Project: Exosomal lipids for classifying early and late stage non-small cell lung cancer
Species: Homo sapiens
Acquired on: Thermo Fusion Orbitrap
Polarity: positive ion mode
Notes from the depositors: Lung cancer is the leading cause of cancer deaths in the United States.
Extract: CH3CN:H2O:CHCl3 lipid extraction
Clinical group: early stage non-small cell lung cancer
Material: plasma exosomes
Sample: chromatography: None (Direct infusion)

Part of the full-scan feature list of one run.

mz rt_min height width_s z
902.817 3.05 8.9e5 145 -
584.452 3.05 2.1e5 156 -
698.541 3.05 1.9e5 108 -
459.298 3.05 1.8e5 188 -
1335.023 3.14 1.8e5 134 -
948.720 3.14 1.6e5 43 -
389.257 3.23 6.0e5 113 -
222.143 3.23 1.6e5 75 -
372.101 3.23 1.5e5 43 -
584.473 3.23 1.5e5 81 -
529.385 3.23 1.4e5 48 -
417.218 3.32 2.8e5 108 -
514.322 3.32 1.6e5 38 -
469.327 3.32 1.5e5 178 -
642.610 3.32 1.4e5 38 -
394.754 3.32 1.3e5 43 -
459.270 3.50 1.9e5 290 -
696.438 3.50 1.4e5 43 -
202.107 3.59 1.7e5 231 -
1321.162 3.68 2.1e5 409 -
606.546 3.68 2.0e5 97 -
301.204 3.68 1.9e5 32 -
924.801 3.68 1.8e5 134 -
430.265 3.68 1.5e5 81 -
761.588 3.77 4.3e6 425 -
808.585 3.77 1.8e6 70 -
569.460 3.77 4.0e5 156 -
583.470 3.77 2.6e5 371 -
1048.773 3.77 1.8e5 210 -
318.218 3.77 1.8e5 43 -
644.420 3.77 1.8e5 204 -
922.786 3.77 1.4e5 172 -
905.757 3.77 1.4e5 91 -
874.786 3.86 2.9e6 59 -
813.684 3.86 1.4e6 194 -
503.325 3.86 1.2e6 75 -
900.801 3.86 1.0e6 221 -
1324.262 3.86 2.4e5 339 -
579.518 3.86 2.3e5 167 -
425.775 3.86 2.2e5 204 -
